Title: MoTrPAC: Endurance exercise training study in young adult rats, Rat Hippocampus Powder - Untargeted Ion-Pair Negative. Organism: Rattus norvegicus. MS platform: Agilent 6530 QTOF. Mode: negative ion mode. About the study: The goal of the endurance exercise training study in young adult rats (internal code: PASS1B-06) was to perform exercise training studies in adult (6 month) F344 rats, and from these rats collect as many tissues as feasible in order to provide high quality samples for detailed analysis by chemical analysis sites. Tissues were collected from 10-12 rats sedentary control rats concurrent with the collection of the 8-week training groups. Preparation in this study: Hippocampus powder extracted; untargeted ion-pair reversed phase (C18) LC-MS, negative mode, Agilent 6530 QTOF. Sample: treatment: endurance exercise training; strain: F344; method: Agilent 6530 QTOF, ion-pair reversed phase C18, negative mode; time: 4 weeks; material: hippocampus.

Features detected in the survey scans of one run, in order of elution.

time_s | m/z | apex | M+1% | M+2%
849 | 467.286 | 3.0e3 | - | -
849 | 389.308 | 2.8e3 | - | -
849 | 391.289 | 2.3e3 | - | -
849 | 1161.063 | 2.1e3 | 75 | -
849 | 112.986 | 2.1e3 | - | -
849 | 1165.056 | 1.9e3 | - | -
849 | 1129.050 | 1.9e3 | - | -
849 | 544.278 | 1.9e3 | - | -
849 | 1107.041 | 1.8e3 | - | -
849 | 1197.056 | 1.7e3 | - | -
849 | 1039.040 | 1.6e3 | - | -
849 | 1192.063 | 1.6e3 | - | -
849 | 1042.045 | 1.6e3 | - | -
849 | 1120.059 | 1.6e3 | - | -
849 | 1182.063 | 1.6e3 | - | -
849 | 1017.043 | 1.5e3 | - | -
849 | 1116.065 | 1.5e3 | - | -
849 | 1003.041 | 1.4e3 | - | -
849 | 1098.048 | 1.4e3 | - | -
849 | 1081.052 | 1.2e3 | 96 | -
849 | 1054.055 | 1.2e3 | - | -
849 | 891.549 | 1.2e3 | - | -
849 | 1074.051 | 1.2e3 | - | -
849 | 494.293 | 1.2e3 | - | -
850 | 1045.026 | 1.6e3 | 80 | -
850 | 1079.035 | 1.4e3 | - | -
851 | 1156.061 | 1.9e3 | - | -
851 | 1125.047 | 1.7e3 | 68 | -
851 | 1108.073 | 1.7e3 | - | -
851 | 1104.057 | 1.6e3 | - | -
851 | 1061.037 | 1.4e3 | - | -
851 | 1020.048 | 1.4e3 | - | -
851 | 1188.070 | 1.2e3 | - | -
851 | 1064.058 | 1.2e3 | - | -
851 | 970.047 | 1.2e3 | - | -
851 | 951.024 | 1.1e3 | - | -
852 | 327.186 | 2.6e3 | - | -
852 | 741.783 | 2.5e3 | - | -
852 | 1166.658 | 2.2e3 | - | -
852 | 1127.004 | 2.1e3 | - | -
852 | 1131.017 | 2.1e3 | 81 | -
852 | 1081.685 | 2.0e3 | - | -
852 | 1073.012 | 1.9e3 | - | -
852 | 996.992 | 1.9e3 | - | -
852 | 112.982 | 1.8e3 | - | -
852 | 1053.011 | 1.6e3 | - | -
852 | 1071.013 | 1.6e3 | - | -
852 | 1082.026 | 1.4e3 | - | -
852 | 1014.016 | 1.4e3 | - | -
852 | 1130.612 | 1.4e3 | - | -
852 | 231.938 | 1.2e3 | - | -
853 | 146.961 | 5.5e3 | - | -
853 | 586.309 | 2.0e3 | - | -
853 | 1161.019 | 1.9e3 | - | -
853 | 1087.009 | 1.9e3 | - | -
853 | 1104.025 | 1.9e3 | 82 | -
853 | 1083.005 | 1.9e3 | - | -
853 | 1017.012 | 1.9e3 | - | -
853 | 1178.032 | 1.9e3 | - | -
853 | 1093.010 | 1.8e3 | - | -
853 | 1108.032 | 1.7e3 | 99 | -
853 | 1056.025 | 1.6e3 | - | -
853 | 1021.012 | 1.6e3 | - | -
853 | 1031.003 | 1.5e3 | - | -
853 | 1005.009 | 1.4e3 | - | -
853 | 989.000 | 1.3e3 | - | -
853 | 1025.004 | 1.3e3 | - | -
853 | 141.012 | 1.1e3 | - | -
854 | 467.272 | 3.7e3 | - | -
854 | 544.261 | 2.4e3 | - | -
854 | 717.390 | 2.2e3 | - | -
854 | 1172.044 | 2.1e3 | - | -
854 | 1115.016 | 2.1e3 | - | -
854 | 1185.013 | 2.0e3 | 75 | -
854 | 1079.012 | 1.8e3 | - | -
854 | 1196.035 | 1.8e3 | - | -
854 | 1107.005 | 1.7e3 | - | -
854 | 1063.010 | 1.7e3 | - | -
854 | 1086.588 | 1.7e3 | - | -
854 | 1075.014 | 1.7e3 | 104 | 101
854 | 542.297 | 1.6e3 | - | -
854 | 1072.030 | 1.6e3 | - | -
854 | 996.016 | 1.6e3 | - | -
854 | 1142.041 | 1.5e3 | - | -
854 | 1035.000 | 1.5e3 | - | -
854 | 1014.996 | 1.5e3 | - | -
854 | 471.989 | 1.4e3 | - | -
854 | 939.007 | 1.3e3 | - | -
854 | 972.012 | 1.1e3 | - | -
855 | 1197.018 | 2.5e3 | - | -
855 | 1125.013 | 2.2e3 | 86 | -
855 | 1147.016 | 2.2e3 | 89 | -
855 | 1181.017 | 2.1e3 | 74 | 97
855 | 1130.023 | 2.0e3 | - | -
855 | 1109.012 | 1.9e3 | 100 | -
855 | 1191.020 | 1.9e3 | 97 | -
855 | 1139.011 | 1.9e3 | - | -
855 | 1029.001 | 1.9e3 | - | -
855 | 1170.029 | 1.9e3 | 100 | -
855 | 1084.025 | 1.9e3 | - | -
855 | 1086.021 | 1.8e3 | - | -
855 | 1151.024 | 1.8e3 | - | -
855 | 1128.026 | 1.8e3 | - | -
855 | 1101.003 | 1.7e3 | - | -
855 | 1013.003 | 1.6e3 | - | -
855 | 1037.017 | 1.5e3 | - | -
855 | 1006.016 | 1.5e3 | - | -
855 | 976.018 | 1.5e3 | - | -
855 | 1043.005 | 1.5e3 | - | -
855 | 890.468 | 1.4e3 | - | -
855 | 1046.009 | 1.4e3 | - | -
855 | 407.251 | 1.3e3 | - | -
855 | 999.546 | 1.2e3 | - | -
855 | 955.520 | 1.2e3 | - | -
855 | 950.998 | 1.1e3 | - | -
855 | 387.014 | 1.1e3 | - | -
855 | 948.013 | 1.1e3 | - | -
856 | 1157.014 | 2.3e3 | 65 | 94
856 | 1111.018 | 2.3e3 | 74 | -
856 | 1135.004 | 2.3e3 | - | -
856 | 1143.010 | 2.1e3 | 88 | 88
856 | 1089.008 | 1.9e3 | 84 | -
856 | 469.012 | 1.7e3 | - | -
856 | 1012.017 | 1.7e3 | - | -
856 | 1041.006 | 1.7e3 | - | -
856 | 1057.005 | 1.7e3 | - | -
856 | 1164.019 | 1.6e3 | - | -
856 | 415.339 | 1.5e3 | - | -
856 | 584.309 | 1.5e3 | - | -
856 | 1028.022 | 1.5e3 | - | -
856 | 1069.011 | 1.5e3 | - | -
856 | 984.986 | 1.4e3 | - | -
856 | 958.017 | 1.3e3 | - | -
856 | 959.003 | 1.3e3 | - | -
856 | 992.996 | 1.2e3 | - | -
856 | 954.014 | 1.2e3 | - | -
856 | 1002.025 | 1.2e3 | - | -
856 | 978.009 | 1.2e3 | - | -
857 | 572.294 | 4.6e3 | 44 | 37
857 | 389.297 | 3.0e3 | 31 | -
857 | 472.247 | 2.7e3 | - | -
857 | 1184.025 | 2.5e3 | - | -
857 | 1187.019 | 2.2e3 | 103 | 91
857 | 496.294 | 2.2e3 | 50 | -
857 | 1122.999 | 2.1e3 | - | -
857 | 1173.018 | 2.1e3 | 84 | 104
857 | 1153.013 | 2.0e3 | 97 | -
857 | 598.326 | 1.9e3 | - | -
857 | 1167.015 | 1.9e3 | - | -
857 | 1137.020 | 1.9e3 | - | -
857 | 1042.026 | 1.9e3 | - | -
857 | 1106.022 | 1.8e3 | - | -
857 | 1118.022 | 1.8e3 | - | -
857 | 1100.018 | 1.8e3 | - | -
857 | 1198.036 | 1.8e3 | - | -
857 | 1061.003 | 1.8e3 | - | -
857 | 1166.026 | 1.7e3 | - | -
857 | 1103.011 | 1.7e3 | - | -
857 | 571.835 | 1.7e3 | - | -
857 | 1034.016 | 1.7e3 | - | -
857 | 1062.022 | 1.6e3 | - | -
857 | 1007.005 | 1.6e3 | 85 | -
857 | 512.293 | 1.6e3 | - | -
857 | 990.013 | 1.6e3 | - | -
857 | 1048.015 | 1.6e3 | 104 | -
857 | 1064.999 | 1.6e3 | - | -
857 | 1054.022 | 1.6e3 | - | -
857 | 485.263 | 1.5e3 | - | -
857 | 1022.022 | 1.4e3 | - | -
857 | 1001.006 | 1.4e3 | - | -
857 | 962.010 | 1.4e3 | - | -
857 | 986.023 | 1.4e3 | - | -
857 | 978.028 | 1.3e3 | - | -
857 | 1120.042 | 1.3e3 | - | -
857 | 969.002 | 1.3e3 | - | -
857 | 966.016 | 1.3e3 | - | -
857 | 759.449 | 1.2e3 | - | -
857 | 988.018 | 1.2e3 | - | -
857 | 977.006 | 1.1e3 | - | -
858 | 1179.015 | 2.4e3 | - | -
858 | 1094.019 | 2.2e3 | - | -
858 | 808.568 | 2.1e3 | 60 | -
858 | 1194.024 | 2.0e3 | - | -
858 | 1150.029 | 1.9e3 | - | -
858 | 1172.016 | 1.7e3 | - | -
858 | 1088.021 | 1.7e3 | - | -
858 | 998.010 | 1.6e3 | - | -
858 | 1032.014 | 1.5e3 | - | -
858 | 990.996 | 1.5e3 | - | -
858 | 1045.001 | 1.4e3 | - | -
858 | 1004.014 | 1.3e3 | - | -
861 | 607.264 | 2.2e3 | - | -
861 | 593.159 | 2.1e3 | - | -
861 | 1089.629 | 1.7e3 | - | -
861 | 802.266 | 1.2e3 | - | -
862 | 948.589 | 5.1e3 | 53 | -
862 | 1004.651 | 4.3e3 | 54 | -
862 | 917.688 | 4.0e3 | 65 | -
862 | 758.563 | 3.8e3 | 61 | 35
862 | 720.264 | 3.5e3 | - | -
